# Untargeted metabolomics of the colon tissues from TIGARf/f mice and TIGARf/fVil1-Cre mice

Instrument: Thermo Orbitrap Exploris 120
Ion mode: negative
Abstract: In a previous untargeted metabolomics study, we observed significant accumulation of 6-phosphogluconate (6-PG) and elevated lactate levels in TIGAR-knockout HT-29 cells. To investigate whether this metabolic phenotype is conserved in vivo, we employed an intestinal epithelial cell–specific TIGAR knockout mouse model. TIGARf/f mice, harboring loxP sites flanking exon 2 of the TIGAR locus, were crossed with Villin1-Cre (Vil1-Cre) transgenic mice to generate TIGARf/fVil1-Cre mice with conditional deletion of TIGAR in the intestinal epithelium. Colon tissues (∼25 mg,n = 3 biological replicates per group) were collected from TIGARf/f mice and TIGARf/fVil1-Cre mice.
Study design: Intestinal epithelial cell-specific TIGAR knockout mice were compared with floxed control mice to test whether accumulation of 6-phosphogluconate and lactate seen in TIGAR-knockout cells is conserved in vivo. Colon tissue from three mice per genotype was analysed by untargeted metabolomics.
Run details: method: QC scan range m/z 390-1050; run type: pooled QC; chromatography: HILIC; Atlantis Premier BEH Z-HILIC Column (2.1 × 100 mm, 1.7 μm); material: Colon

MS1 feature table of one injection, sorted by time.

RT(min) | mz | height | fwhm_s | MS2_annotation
0.34 | 915.599 | 7.0e4 | 6 |
0.34 | 972.180 | 6.7e4 | 2 |
0.35 | 473.282 | 1.0e6 | 4 | C28H42O4P-
0.35 | 824.145 | 7.8e4 | 2 |
0.35 | 898.162 | 7.4e4 | 2 |
0.35 | 750.126 | 6.6e4 | 3 |
0.36 | 865.502 | 5.8e5 | 3 |
0.36 | 465.304 | 3.7e5 | 3 |
0.36 | 817.501 | 2.4e5 | 3 |
0.36 | 819.516 | 2.0e5 | 2 |
0.36 | 841.502 | 1.8e5 | 2 |
0.36 | 843.514 | 1.3e5 | 2 |
0.36 | 793.501 | 9.5e4 | 3 |
0.36 | 535.474 | 6.7e4 | 3 |
0.36 | 611.276 | 8.6e4 | 3 |
0.36 | 457.332 | 8.4e4 | 3 |
0.36 | 532.248 | 8.1e4 | 2 |
0.36 | 617.225 | 6.4e4 | 2 |
0.37 | 447.270 | 3.5e5 | 3 |
0.37 | 671.520 | 2.1e5 | 2 |
0.37 | 529.273 | 2.0e5 | 2 |
0.37 | 627.499 | 1.8e5 | 3 |
0.37 | 517.353 | 1.6e5 | 3 |
0.37 | 565.520 | 1.3e5 | 4 |
0.37 | 450.244 | 9.1e4 | 2 |
0.37 | 753.523 | 7.6e4 | 2 |
0.37 | 405.259 | 7.3e4 | 2 |
0.37 | 614.251 | 7.2e4 | 2 |
0.37 | 658.516 | 7.0e4 | 2 |
0.37 | 769.502 | 6.9e4 | 3 |
0.37 | 413.267 | 6.7e4 | 2 |
0.37 | 393.298 | 6.6e4 | 3 |
0.37 | 465.175 | 6.5e4 | 3 |
0.38 | 589.517 | 1.0e6 | 2 |
0.38 | 537.488 | 3.3e5 | 4 |
0.38 | 509.457 | 2.3e5 | 3 |
0.38 | 587.502 | 2.3e5 | 2 |
0.38 | 888.576 | 2.1e5 | 3 |
0.38 | 609.486 | 2.0e5 | 2 |
0.38 | 585.486 | 1.5e5 | 2 |
